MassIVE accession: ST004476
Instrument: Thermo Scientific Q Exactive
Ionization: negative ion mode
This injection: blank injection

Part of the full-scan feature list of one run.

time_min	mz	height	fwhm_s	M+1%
15.72	91.030	2.5e4	3	-
15.73	140.963	6.3e4	5	-
15.73	94.951	6.0e4	5	-
15.73	118.993	6.0e4	5	-
15.73	154.939	4.4e4	5	-
15.73	315.927	2.4e4	35	-
15.74	236.921	2.8e4	12	-
15.74	237.950	8.0e4	118	-
15.75	117.004	5.1e4	7	-
15.75	237.958	2.3e4	29	-
15.76	94.951	5.6e4	3	-
15.76	154.941	3.8e4	3	-
15.76	105.955	2.9e4	3	-
15.77	278.932	4.7e4	49	-
15.77	274.906	2.7e4	35	-
15.78	355.978	2.4e4	45	-
15.79	141.070	6.1e4	7	-
15.79	116.934	2.6e4	3	-
15.79	279.997	2.4e4	41	-
15.81	117.004	4.7e4	4	-
15.81	338.869	2.5e4	27	-
15.81	91.030	2.3e4	2	-
15.82	313.931	1.7e5	31	-
15.84	200.955	8.7e4	130	-
15.84	247.990	9.8e4	37	-
15.84	196.929	6.1e4	66	-
15.84	201.020	2.2e4	7	-
15.86	105.955	3.1e4	10	-
15.87	259.924	5.4e4	52	-
15.87	91.030	2.4e4	3	-
15.87	106.025	2.9e4	10	-
15.88	196.903	5.7e4	23	-
15.88	124.004	2.7e4	89	-
15.88	301.906	5.1e4	29	-
15.88	155.065	3.9e4	10	-
15.89	161.913	1.1e5	32	-
15.89	274.880	2.5e4	15	-
15.89	284.919	2.2e4	14	-
15.90	260.975	1.2e5	41	-
15.90	192.911	7.9e4	20	-
15.90	314.930	5.1e4	24	-
15.90	117.004	5.0e4	4	-
15.90	196.910	2.6e4	22	-
15.91	96.938	8.1e4	5	-
15.91	316.888	5.7e4	22	-
15.91	350.860	2.5e4	15	-
15.91	298.877	2.5e4	25	-
15.92	273.883	6.1e4	13	-
15.92	256.950	4.1e4	28	-
15.92	320.913	2.3e4	29	-
15.93	195.051	2.2e4	27	-
15.93	147.030	5.4e4	32	-
15.93	91.030	2.6e4	3	-
15.96	118.993	6.2e4	5	-
15.96	140.963	5.6e4	12	-
15.97	298.931	9.6e4	134	-
15.97	91.030	2.3e4	4	-
15.98	141.072	4.5e4	4	-
15.98	474.831	2.2e4	22	-
15.99	117.004	4.8e4	2	-
15.99	143.915	4.6e4	27	-
15.99	279.924	3.1e4	53	-
15.99	133.014	1.3e5	74	-
15.99	238.910	8.1e4	132	-
15.99	154.939	4.5e4	23	-
15.99	105.954	3.2e4	24	-
15.99	174.954	2.2e4	2	-
16.00	91.030	3.0e4	4	-
16.01	418.836	2.6e4	28	-
16.02	106.024	3.2e4	38	-
16.03	141.070	5.5e4	15	-
16.05	396.854	5.7e4	125	-
16.05	358.869	4.3e4	38	-
16.06	98.974	1.4e5	11	-
16.06	117.004	5.7e4	6	-
16.06	91.030	2.4e4	4	-
16.06	126.020	2.2e4	13	-
16.07	314.945	2.3e4	46	-
16.08	116.934	2.5e4	28	-
16.11	184.985	2.4e4	27	-
16.11	576.804	2.5e4	16	-
16.12	276.895	9.1e4	130	-
16.12	106.025	2.3e4	7	-
16.13	119.078	5.3e4	2	-
16.13	95.011	5.1e4	2	-
16.13	155.065	3.9e4	2	-
16.13	213.015	2.3e4	177	-
16.13	78.936	4.2e4	9	-
16.14	220.900	2.6e4	50	-
16.15	554.823	3.6e4	26	-
16.16	117.004	5.7e4	8	-
16.16	134.036	2.2e4	2	-
16.17	141.072	4.1e4	2	-
16.18	238.981	2.8e4	23	-
16.18	280.909	2.4e4	51	-
16.19	91.030	4.3e4	4	-
16.19	76.012	2.8e4	133	-
16.20	630.818	2.7e4	26	-
16.21	512.822	3.6e4	20	-
16.21	105.955	2.9e4	12	-
16.22	336.887	1.6e5	126	-
16.22	118.993	6.5e4	7	-
16.22	94.951	5.9e4	5	-
16.22	140.963	5.2e4	3	-
16.22	154.940	4.3e4	6	-
16.22	78.936	4.2e4	3	-
16.22	636.771	2.3e4	17	-
16.22	632.781	2.1e4	26	-
16.22	98.956	2.2e4	39	-
16.23	532.841	6.3e4	30	-
16.23	98.967	3.0e4	50	-
16.24	96.938	1.7e5	1	-
16.24	334.880	1.6e5	28	-
16.24	390.900	7.6e4	21	-
16.24	534.804	4.9e4	26	-
16.24	494.831	2.7e4	23	-
16.25	119.076	6.1e4	4	-
16.25	95.010	5.9e4	4	-
16.25	432.856	4.7e4	19	-
16.25	78.981	4.1e4	4	-
16.25	117.004	5.4e4	2	-
16.26	91.030	3.2e4	2	-
16.26	79.957	2.3e4	62	-
16.28	236.903	1.2e5	39	-
16.28	80.963	4.1e4	60	-
16.28	117.004	5.2e4	4	-
16.28	102.028	2.3e4	8	-
16.29	574.797	3.9e4	25	-
16.29	352.890	1.0e5	28	-
16.29	198.918	9.6e4	50	-
16.29	510.859	5.5e4	23	-
16.29	254.959	2.1e4	16	-
16.30	454.838	1.1e5	35	-
16.30	456.846	6.2e4	38	-
16.30	91.030	3.0e4	3	-
16.30	576.804	2.2e4	22	-
16.31	178.884	9.8e4	33	-
16.31	97.974	4.3e4	59	-
16.31	376.926	2.4e4	26	-
16.32	296.869	2.9e4	31	-
16.32	414.845	2.9e4	26	-
16.32	174.937	2.8e4	6	-
16.33	118.993	6.2e4	10	-
16.33	255.913	4.0e4	35	-
16.33	186.965	2.2e4	41	-
16.33	197.895	1.6e5	35	-
16.33	117.004	4.4e4	1	-
16.33	354.838	3.0e4	15	-
16.34	91.030	3.0e4	3	-
16.34	412.857	2.2e4	28	-
16.35	374.872	3.7e4	45	-
16.35	194.901	6.9e4	20	-
16.35	194.937	6.2e4	31	-
16.35	117.004	4.9e4	2	-
16.35	141.070	3.7e4	3	-
16.36	272.924	7.7e4	43	-
16.37	158.925	4.2e4	33	-
16.37	174.937	2.3e4	5	-
16.39	94.951	6.7e4	10	-
16.39	140.963	5.7e4	10	-
16.39	154.940	5.2e4	10	-
16.39	117.004	4.3e4	2	-
16.39	105.954	3.1e4	10	-
16.39	78.936	4.3e4	10	-
16.39	225.062	2.2e4	17	-
16.40	91.030	4.6e4	3	-
16.40	156.936	3.7e4	39	-
16.40	165.055	2.3e4	34	-
16.41	352.849	9.6e4	36	-
16.41	117.004	5.1e4	2	-
16.41	198.899	2.4e4	31	-
16.41	91.030	4.7e4	2	-
16.41	276.869	2.7e4	21	-
16.42	434.864	9.5e4	41	-
16.42	275.872	6.8e4	38	-
16.42	394.846	5.9e4	29	-
16.43	356.861	1.1e5	45	-
16.43	278.949	8.5e4	43	-
16.43	410.868	2.6e4	25	-
16.43	353.849	2.5e4	31	-
16.43	476.820	4.4e4	35	-
16.43	374.846	4.0e4	32	-
16.43	358.887	3.8e4	46	-
16.43	106.025	3.0e4	33	-
16.44	332.890	6.6e4	36	-
16.44	198.893	4.3e4	34	-
16.44	320.913	2.1e4	2	-
16.44	350.901	3.5e4	38	-
16.45	91.030	6.3e4	3	-
16.45	117.004	5.4e4	4	-
16.46	163.040	2.2e4	77	-
16.47	113.025	8.6e4	414	-
16.47	95.010	7.1e4	5	-
16.47	119.077	6.5e4	8	-
16.47	141.071	6.0e4	6	-
16.47	78.981	4.2e4	14	-
16.47	163.025	2.4e4	18	-
16.48	315.879	2.8e4	33	-
16.49	105.955	2.7e4	2	-
16.49	141.071	5.4e4	3	-
